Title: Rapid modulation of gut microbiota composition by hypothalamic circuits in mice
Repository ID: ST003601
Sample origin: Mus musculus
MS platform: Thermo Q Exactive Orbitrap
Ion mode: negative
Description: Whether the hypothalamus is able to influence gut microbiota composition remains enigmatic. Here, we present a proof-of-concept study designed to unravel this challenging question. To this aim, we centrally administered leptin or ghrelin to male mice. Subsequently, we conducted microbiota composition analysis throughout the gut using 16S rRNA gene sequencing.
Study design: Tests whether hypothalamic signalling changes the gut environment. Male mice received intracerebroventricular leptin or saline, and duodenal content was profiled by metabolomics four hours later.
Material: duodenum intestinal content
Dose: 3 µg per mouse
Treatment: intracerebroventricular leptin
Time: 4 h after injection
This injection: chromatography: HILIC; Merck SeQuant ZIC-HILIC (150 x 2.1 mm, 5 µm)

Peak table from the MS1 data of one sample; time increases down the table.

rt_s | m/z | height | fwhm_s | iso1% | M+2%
1775 | 191.1084 | 2.4e4 | 26 | - | -
1778 | 91.0271 | 2.3e5 | 19 | - | -
1778 | 325.2385 | 3.6e4 | 58 | - | -
1778 | 62.0016 | 2.5e4 | 35 | - | -
1778 | 164.8920 | 2.3e4 | 62 | - | -
1781 | 132.9930 | 6.8e5 | 19 | 4 | -
1781 | 112.0167 | 2.9e4 | 83 | - | -
1784 | 137.0002 | 4.0e4 | 35 | - | -
1784 | 159.0787 | 3.0e4 | 65 | - | -
1784 | 339.9273 | 2.0e4 | 23 | - | -
1784 | 363.8344 | 2.0e4 | 16 | - | -
1784 | 263.8911 | 2.0e4 | 23 | - | -
1784 | 132.9852 | 1.9e4 | 32 | - | -
1784 | 167.0469 | 1.6e4 | 23 | - | -
1788 | 90.9815 | 1.7e5 | 52 | - | -
1788 | 228.9021 | 4.5e4 | 77 | - | -
1788 | 213.9114 | 3.6e4 | 45 | - | -
1788 | 162.0783 | 2.2e4 | 23 | - | -
1791 | 146.9731 | 6.0e4 | 55 | - | -
1791 | 61.9752 | 3.1e4 | 229 | - | -
1791 | 144.0466 | 2.6e4 | 35 | - | -
1791 | 68.0142 | 2.2e4 | 33 | - | -
1794 | 66.0097 | 3.4e5 | 23 | - | -
1794 | 112.9911 | 7.6e4 | 49 | - | -
1794 | 72.9933 | 7.3e4 | 184 | - | -
1794 | 113.0258 | 3.6e4 | 36 | - | -
1794 | 173.0575 | 2.9e4 | 107 | - | -
1794 | 174.0028 | 2.9e4 | 39 | - | -
1794 | 199.0197 | 2.5e4 | 19 | - | -
1794 | 175.0034 | 2.0e4 | 16 | - | -
1794 | 179.0216 | 1.9e4 | 23 | - | -
1797 | 99.0095 | 3.3e4 | 152 | - | -
1797 | 229.0855 | 2.7e4 | 23 | - | -
1804 | 84.9912 | 1.0e5 | 213 | - | -
1804 | 139.9305 | 2.3e4 | 49 | - | -
1804 | 143.0362 | 2.3e4 | 16 | - | -
1804 | 101.9819 | 2.2e4 | 20 | - | -
1807 | 182.9821 | 4.7e5 | 123 | - | -
1807 | 182.9749 | 9.1e4 | 81 | - | -
1807 | 82.9465 | 6.1e4 | 109 | - | -
1807 | 149.9893 | 3.8e4 | 52 | - | -
1807 | 332.9162 | 3.8e4 | 52 | - | -
1807 | 90.9888 | 2.9e4 | 16 | - | -
1807 | 424.1781 | 2.6e4 | 23 | - | -
1807 | 190.0192 | 2.5e4 | 36 | - | -
1807 | 297.9850 | 2.4e4 | 26 | - | -
1810 | 138.0321 | 1.1e5 | 110 | - | -
1810 | 313.0984 | 3.1e4 | 117 | - | -
1810 | 113.0189 | 1.8e4 | 23 | - | -
1810 | 112.9548 | 1.7e4 | 29 | - | -
1810 | 167.9975 | 1.5e4 | 33 | - | -
1814 | 135.9221 | 4.5e5 | 135 | - | -
1814 | 119.9500 | 4.2e4 | 16 | - | -
1814 | 251.8384 | 3.0e4 | 62 | - | -
1814 | 120.9292 | 2.7e4 | 120 | - | -
1814 | 154.9326 | 1.8e4 | 65 | - | -
1817 | 182.9241 | 6.8e4 | 26 | - | -
1817 | 183.0574 | 6.1e4 | 39 | - | -
1817 | 137.0004 | 3.7e4 | 32 | - | -
1817 | 124.0086 | 3.1e4 | 62 | - | -
1817 | 174.9649 | 2.1e4 | 20 | - | -
1820 | 228.9018 | 4.3e4 | 97 | - | -
1820 | 189.8630 | 2.5e4 | 32 | - | -
1820 | 742.5379 | 2.4e4 | 42 | - | -
1823 | 83.0255 | 4.6e5 | 174 | - | -
1823 | 66.0097 | 3.8e5 | 33 | - | -
1823 | 112.9827 | 6.8e4 | 65 | - | -
1823 | 201.1253 | 2.7e4 | 49 | - | -
1823 | 142.9251 | 2.6e4 | 26 | - | -
1823 | 182.9686 | 2.5e4 | 16 | - | -
1823 | 183.0183 | 2.2e4 | 23 | - | -
1823 | 208.9860 | 2.0e4 | 13 | - | -
1827 | 228.9851 | 2.5e5 | 68 | - | -
1827 | 133.0182 | 2.8e4 | 33 | - | -
1827 | 184.9853 | 2.7e4 | 26 | - | -
1827 | 117.0572 | 1.9e4 | 36 | - | -
1827 | 82.0301 | 1.8e4 | 23 | - | -
1830 | 128.9343 | 8.3e5 | 194 | - | -
1830 | 182.9823 | 4.8e5 | 87 | - | -
1830 | 137.0003 | 6.8e4 | 16 | - | -
1830 | 203.0359 | 5.4e4 | 71 | - | -
1830 | 766.5427 | 3.4e4 | 42 | - | -
1830 | 213.9114 | 2.5e4 | 71 | - | -
1830 | 113.0191 | 2.2e4 | 78 | - | -
1830 | 156.0321 | 2.1e4 | 20 | - | -
1830 | 188.8891 | 2.1e4 | 100 | - | -
1830 | 177.9142 | 2.0e4 | 13 | - | -
1833 | 132.9931 | 7.5e5 | 52 | 3 | -
1833 | 140.9873 | 9.0e4 | 39 | - | -
1833 | 89.9705 | 3.8e4 | 62 | - | -
1833 | 91.0219 | 2.5e4 | 29 | - | -
1833 | 362.9730 | 2.3e4 | 46 | - | -
1833 | 150.0319 | 2.0e4 | 16 | - | -
1833 | 127.0050 | 1.9e4 | 19 | - | -
1833 | 132.0680 | 1.8e4 | 23 | - | -
1836 | 82.9724 | 4.4e5 | 65 | - | -
1836 | 229.0866 | 4.0e4 | 62 | - | -
1836 | 144.0314 | 3.5e4 | 133 | - | -
1836 | 174.0419 | 3.4e4 | 232 | - | -
1836 | 313.2386 | 3.3e4 | 71 | - | -
1836 | 171.8327 | 2.9e4 | 72 | - | -
1836 | 325.2388 | 2.8e4 | 19 | - | -
1836 | 74.9403 | 2.5e4 | 107 | - | -
1840 | 183.0052 | 1.5e5 | 88 | - | -
1840 | 293.1770 | 4.8e4 | 194 | - | -
1840 | 204.9740 | 3.6e4 | 62 | - | -
1840 | 211.0366 | 3.6e4 | 104 | - | -
1840 | 182.9698 | 3.1e4 | 91 | - | -
1840 | 174.9651 | 3.0e4 | 23 | - | -
1840 | 181.9005 | 2.7e4 | 39 | - | -
1840 | 353.2008 | 2.5e4 | 42 | - | -
1840 | 147.9714 | 2.3e4 | 75 | - | -
1840 | 267.0208 | 2.2e4 | 26 | - | -
1840 | 112.0417 | 2.2e4 | 23 | - | -
1840 | 125.0258 | 1.9e4 | 36 | - | -
1843 | 400.2792 | 3.2e4 | 58 | - | -
1843 | 253.8350 | 3.2e4 | 126 | - | -
1843 | 115.0414 | 2.6e4 | 16 | - | -
1843 | 90.9887 | 2.5e4 | 42 | - | -
1843 | 175.0034 | 2.4e4 | 42 | - | -
1846 | 119.9500 | 3.5e4 | 29 | - | -
1846 | 119.9871 | 3.1e4 | 100 | - | -
1846 | 148.0451 | 2.4e4 | 42 | - | -
1846 | 195.9769 | 2.3e4 | 61 | - | -
1849 | 229.0197 | 2.9e4 | 65 | - | -
1849 | 213.9381 | 2.6e4 | 32 | - | -
1849 | 193.0876 | 2.6e4 | 36 | - | -
1849 | 147.0212 | 2.4e4 | 42 | - | -
1849 | 424.1772 | 2.4e4 | 26 | - | -
1849 | 291.8990 | 2.1e4 | 39 | - | -
1849 | 205.0367 | 2.0e4 | 16 | - | -
1853 | 82.9724 | 4.9e5 | 26 | - | -
1853 | 157.0519 | 2.9e4 | 39 | - | -
1853 | 177.0425 | 2.7e4 | 36 | - | -
1853 | 112.8973 | 2.5e4 | 52 | - | -
1856 | 68.9936 | 5.3e4 | 72 | - | -
1856 | 112.9552 | 2.2e4 | 52 | - | -
1859 | 90.9819 | 1.0e5 | 19 | - | -
1859 | 140.9874 | 8.4e4 | 74 | - | -
1859 | 137.0002 | 6.0e4 | 29 | - | -
1859 | 109.0169 | 3.0e4 | 32 | - | -
1859 | 156.0675 | 2.4e4 | 42 | - | -
1862 | 132.8691 | 7.5e5 | 59 | - | -
1862 | 183.0051 | 1.3e5 | 13 | - | -
1862 | 150.0019 | 4.4e4 | 94 | - | -
1862 | 100.0048 | 3.8e4 | 23 | - | -
1862 | 165.8379 | 2.7e4 | 75 | - | -
1862 | 187.1093 | 2.7e4 | 33 | - | -
1862 | 228.9042 | 2.6e4 | 19 | - | -
1862 | 128.9308 | 2.6e4 | 104 | - | -
1862 | 190.0191 | 2.5e4 | 68 | - | -
1862 | 179.0219 | 2.5e4 | 42 | - | -
1862 | 126.9817 | 2.2e4 | 71 | - | -
1862 | 172.0987 | 2.1e4 | 49 | - | -
1866 | 112.9912 | 7.7e4 | 52 | - | -
1866 | 140.0114 | 5.4e4 | 101 | - | -
1866 | 210.8432 | 3.6e4 | 136 | - | -
1866 | 62.9925 | 2.1e4 | 35 | - | -
1869 | 119.0261 | 2.2e4 | 19 | - | -
1872 | 132.9930 | 7.4e5 | 45 | - | -
1872 | 145.0159 | 2.4e4 | 117 | - | -
1872 | 219.8463 | 2.4e4 | 78 | - | -
1872 | 101.9820 | 2.4e4 | 55 | - | -
1872 | 213.0001 | 2.0e4 | 16 | - | -
1875 | 194.0833 | 3.6e4 | 61 | - | -
1875 | 128.9955 | 2.8e4 | 93 | - | -
1875 | 150.0320 | 2.7e4 | 42 | - | -
1875 | 197.0439 | 1.9e4 | 13 | - | -
1878 | 766.5425 | 3.2e4 | 58 | - | -
1878 | 120.0215 | 2.8e4 | 133 | - | -
1878 | 191.1082 | 2.2e4 | 91 | - | -
1882 | 66.0097 | 4.5e5 | 68 | - | -
1882 | 183.0051 | 1.3e5 | 16 | - | -
1882 | 122.0371 | 3.5e4 | 84 | - | -
1882 | 199.0196 | 2.3e4 | 48 | - | -
1882 | 153.8697 | 1.6e4 | 39 | - | -
1885 | 132.8691 | 7.5e5 | 23 | - | -
1885 | 90.9808 | 1.5e5 | 26 | - | -
1885 | 92.0106 | 3.5e4 | 74 | - | -
1885 | 183.0180 | 2.2e4 | 45 | - | -
1885 | 207.9193 | 2.1e4 | 42 | - | -
1888 | 182.9822 | 3.7e5 | 64 | - | -
1888 | 98.0257 | 3.0e4 | 68 | - | -
1888 | 189.0781 | 2.6e4 | 39 | - | -
1891 | 112.9828 | 6.9e4 | 32 | - | -
1891 | 183.0572 | 6.3e4 | 32 | - | -
1891 | 137.0004 | 5.1e4 | 26 | - | -
1891 | 145.9248 | 2.9e4 | 32 | - | -
1891 | 90.9857 | 2.3e4 | 81 | - | -
1891 | 98.9076 | 2.2e4 | 23 | - | -
1895 | 82.9724 | 4.4e5 | 32 | - | -
1895 | 332.9158 | 3.1e4 | 45 | - | -
1895 | 185.0572 | 2.4e4 | 26 | - | -
1895 | 181.9484 | 2.2e4 | 48 | - | -
1898 | 83.0255 | 4.6e5 | 58 | - | -
1898 | 140.0113 | 5.3e4 | 39 | - | -
1898 | 103.0410 | 3.3e4 | 90 | - | -
1898 | 136.0357 | 2.5e4 | 48 | - | -
1901 | 94.0121 | 2.6e4 | 42 | - | -
1904 | 146.9610 | 5.4e4 | 48 | - | -
1904 | 177.9139 | 2.1e4 | 58 | - | -
1904 | 291.8988 | 1.9e4 | 32 | - | -
1907 | 137.0001 | 5.6e4 | 16 | - | -
1907 | 222.8963 | 3.9e4 | 229 | - | -
1907 | 126.8823 | 2.6e4 | 39 | - | -
1907 | 219.0146 | 2.6e4 | 84 | - | -
1907 | 183.0121 | 2.3e4 | 29 | - | -
1907 | 213.9381 | 2.3e4 | 23 | - | -
1907 | 140.0477 | 2.3e4 | 32 | - | -
1907 | 362.9736 | 2.1e4 | 32 | - | -
1907 | 166.0552 | 2.0e4 | 55 | - | -
1911 | 66.0097 | 4.7e5 | 65 | - | -
1911 | 167.0473 | 2.4e4 | 48 | - | -
1911 | 136.9111 | 2.3e4 | 26 | - | -
1911 | 187.1092 | 2.3e4 | 16 | - | -
1914 | 146.9731 | 5.8e4 | 71 | - | -
1914 | 182.9251 | 4.6e4 | 13 | - | -
1914 | 313.2384 | 3.4e4 | 26 | - | -
1914 | 177.0425 | 3.2e4 | 42 | - | -
1914 | 253.8266 | 2.7e4 | 26 | - | -
1914 | 112.0054 | 2.4e4 | 61 | - | -
1914 | 172.0988 | 2.4e4 | 26 | - | -
1917 | 91.0016 | 5.7e5 | 64 | - | -
1917 | 186.0427 | 3.5e4 | 146 | - | -
1917 | 87.0036 | 3.2e4 | 32 | - | -
1917 | 195.9771 | 2.4e4 | 45 | - | -
1917 | 127.0050 | 2.4e4 | 45 | - | -
1917 | 189.0418 | 2.4e4 | 52 | - | -
1917 | 295.2281 | 2.4e4 | 23 | - | -
1917 | 132.0216 | 1.8e4 | 16 | - | -
1917 | 400.2785 | 1.8e4 | 23 | - | -
1920 | 159.9731 | 2.1e4 | 52 | - | -
1924 | 147.9713 | 3.1e4 | 26 | - | -
1927 | 112.9830 | 4.9e4 | 26 | - | -
1927 | 120.0215 | 3.4e4 | 32 | - | -
1927 | 121.0420 | 2.7e4 | 84 | - | -
1927 | 139.9172 | 2.2e4 | 35 | - | -
1930 | 90.9808 | 1.5e5 | 26 | - | -
1930 | 204.9740 | 3.2e4 | 61 | - | -
1930 | 213.9115 | 2.6e4 | 42 | - | -
1930 | 109.0169 | 2.4e4 | 42 | - | -
1930 | 267.0208 | 2.3e4 | 84 | - | -
1930 | 112.9552 | 1.9e4 | 35 | - | -
1933 | 82.9723 | 4.8e5 | 32 | - | -
1933 | 182.9761 | 7.3e4 | 45 | - | -
1933 | 112.8973 | 3.4e4 | 65 | - | -
1933 | 192.0677 | 2.7e4 | 52 | - | -
1933 | 178.8425 | 2.2e4 | 26 | - | -
1936 | 125.0005 | 7.3e4 | 184 | - | -
1936 | 119.9871 | 2.7e4 | 32 | - | -
1936 | 147.0212 | 2.4e4 | 32 | - | -
1936 | 199.0381 | 2.4e4 | 32 | - | -
1936 | 390.8543 | 2.4e4 | 29 | - | -
1936 | 115.0413 | 2.3e4 | 58 | - | -
1940 | 168.0314 | 2.3e4 | 132 | - | -
1940 | 84.0288 | 2.0e4 | 32 | - | -
1940 | 82.0301 | 1.8e4 | 23 | - | -
1943 | 173.0575 | 2.5e4 | 58 | - | -
1946 | 101.9819 | 2.7e4 | 64 | - | -
1946 | 62.0015 | 2.1e4 | 19 | - | -
1946 | 167.0472 | 2.1e4 | 23 | - | -
1946 | 148.0528 | 1.9e4 | 36 | - | -
1949 | 81.9786 | 2.0e4 | 55 | - | -
1953 | 232.9318 | 3.3e4 | 36 | - | -
1956 | 193.0876 | 3.4e4 | 52 | - | -
1956 | 189.0780 | 2.2e4 | 42 | - | -
1962 | 228.9851 | 2.3e5 | 113 | - | -
1962 | 183.0052 | 1.5e5 | 87 | - | -
1962 | 61.9863 | 8.1e4 | 16 | - | -
1962 | 197.0438 | 2.7e4 | 23 | - | -
1962 | 175.0619 | 2.7e4 | 81 | - | -
1962 | 119.0265 | 2.7e4 | 19 | - | -
1962 | 297.9851 | 2.4e4 | 45 | - | -
1969 | 82.9724 | 4.6e5 | 35 | - | -
1969 | 70.9462 | 1.6e5 | 194 | - | -
